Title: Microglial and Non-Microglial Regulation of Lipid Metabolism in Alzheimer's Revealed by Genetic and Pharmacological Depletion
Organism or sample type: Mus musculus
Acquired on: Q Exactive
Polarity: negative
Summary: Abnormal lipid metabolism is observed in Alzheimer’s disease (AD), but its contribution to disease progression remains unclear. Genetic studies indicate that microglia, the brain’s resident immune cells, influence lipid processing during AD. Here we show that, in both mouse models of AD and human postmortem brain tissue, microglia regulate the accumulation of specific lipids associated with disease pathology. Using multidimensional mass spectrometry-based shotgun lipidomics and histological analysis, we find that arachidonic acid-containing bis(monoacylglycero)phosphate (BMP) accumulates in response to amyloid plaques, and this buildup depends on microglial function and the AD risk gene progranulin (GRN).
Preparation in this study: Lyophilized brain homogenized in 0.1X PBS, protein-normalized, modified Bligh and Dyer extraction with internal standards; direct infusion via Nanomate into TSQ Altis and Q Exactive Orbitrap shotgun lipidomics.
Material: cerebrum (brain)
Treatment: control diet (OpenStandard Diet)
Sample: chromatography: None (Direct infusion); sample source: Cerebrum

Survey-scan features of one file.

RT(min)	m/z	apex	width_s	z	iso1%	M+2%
0.08	827.453	1.5e4	4	-	-	-
0.08	658.957	1.3e4	5	-	-	-
0.09	819.532	1.4e4	8	-	-	-
0.11	789.525	1.5e4	8	-	-	-
0.13	778.557	1.0e4	3	-	-	-
0.14	734.970	1.5e4	3	-	-	-
0.14	640.965	9.5e3	3	-	-	-
0.14	817.500	9.0e3	3	-	-	-
0.15	636.331	1.3e4	2	-	-	-
0.15	648.349	1.3e4	6	-	-	-
0.15	747.494	1.1e4	8	-	-	-
0.15	791.935	1.0e4	4	-	-	-
0.15	713.270	9.2e3	4	-	-	-
0.15	807.354	1.2e4	6	-	-	-
0.15	563.118	9.4e3	3	-	-	-
0.15	581.292	9.3e3	3	-	-	-
0.15	560.452	8.9e3	3	-	-	-
0.16	559.377	1.3e4	4	-	-	-
0.16	849.638	1.0e4	7	-	-	-
0.16	729.560	9.8e3	5	-	-	-
0.16	923.451	9.2e3	3	-	-	-
0.16	767.517	8.9e3	5	-	-	-
0.20	678.401	1.5e4	14	-	-	-
0.20	658.957	1.4e4	4	-	-	-
0.20	795.569	1.4e4	6	-	-	-
0.20	713.993	1.3e4	2	-	-	-
0.20	617.355	1.2e4	6	-	-	-
0.20	889.558	9.0e3	5	-	-	-
0.21	759.977	1.5e4	17	-	-	-
0.21	692.411	1.3e4	24	-	-	-
0.21	866.544	1.2e4	13	-	-	-
0.21	744.950	1.2e4	10	-	-	-
0.21	635.281	1.1e4	3	-	-	-
0.21	767.304	1.1e4	12	-	-	-
0.21	991.915	1.1e4	6	-	-	-
0.21	843.530	1.1e4	4	-	-	-
0.21	841.930	9.7e3	8	-	-	-
0.21	714.469	8.0e3	6	-	-	-
0.22	608.317	1.1e4	8	-	-	-
0.22	575.945	9.3e3	5	-	-	-
0.22	590.949	7.8e3	9	-	-	-
0.22	781.531	1.1e4	4	-	-	-
0.23	723.977	1.4e4	4	-	-	-
0.23	725.993	1.3e4	7	-	-	-
0.23	659.443	1.1e4	4	-	-	-
0.23	786.390	1.0e4	8	-	-	-
0.23	554.188	8.6e3	2	-	-	-
0.23	557.332	8.4e3	4	-	-	-
0.24	743.539	1.0e4	18	-	-	-
0.24	721.478	9.0e3	4	-	-	-
0.25	640.344	8.0e3	3	-	-	-
0.26	867.518	1.3e4	36	-	-	-
0.26	843.591	1.2e4	4	-	-	-
0.26	729.560	9.1e3	5	-	-	-
0.27	660.446	1.2e4	10	-	-	-
0.27	651.385	1.1e4	8	-	-	-
0.27	821.563	9.8e3	5	-	-	-
0.27	652.344	8.1e3	6	-	-	-
0.28	560.452	9.3e3	4	-	-	-
0.29	863.430	1.1e4	6	-	-	-
0.29	568.265	1.1e4	17	-	-	-
0.29	695.462	9.9e3	10	-	-	-
0.29	571.495	9.6e3	5	-	-	-
0.30	908.921	1.3e4	13	-	-	-
0.30	629.489	1.0e4	7	-	-	-
0.30	776.434	8.5e3	6	-	-	-
0.31	745.555	1.5e4	12	-	-	-
0.31	667.345	1.3e4	16	-	-	-
0.31	808.929	1.2e4	13	-	-	-
0.31	595.282	8.7e3	4	-	-	-
0.32	833.649	7.3e3	5	-	-	-
0.33	632.327	1.1e4	15	-	-	-
0.33	826.455	8.4e3	5	-	-	-
0.33	792.356	7.6e3	4	-	-	-
0.34	695.359	1.2e4	29	-	-	-
0.34	856.506	1.1e4	4	-	-	-
0.34	794.506	1.1e4	3	-	-	-
0.34	566.236	9.0e3	8	-	-	-
0.34	715.372	8.9e3	10	-	-	-
0.34	747.494	7.8e3	7	-	-	-
0.35	851.552	1.2e4	3	-	-	-
0.35	844.943	8.0e3	5	-	-	-
0.36	725.452	1.0e4	8	-	-	-
0.36	771.389	9.7e3	10	-	-	-
0.36	739.168	8.6e3	5	-	-	-
0.36	805.539	9.9e3	4	-	-	-
0.36	624.971	8.9e3	3	-	-	-
0.37	796.558	1.3e4	6	-	-	-
0.37	824.498	7.8e3	3	-	-	-
0.39	554.188	8.4e3	2	-	-	-
0.40	780.529	1.4e4	17	-	-	-
0.40	736.391	9.4e3	4	-	-	-
0.41	591.949	1.3e4	9	-	-	-
0.41	700.497	1.1e4	7	-	-	-
0.41	767.562	1.0e4	7	-	-	-
0.41	659.275	8.8e3	7	-	-	-
0.41	873.510	8.5e3	4	-	-	-
0.42	563.333	1.0e4	11	-	-	-
0.42	729.560	1.0e4	12	-	-	-
0.42	719.396	9.6e3	5	-	-	-
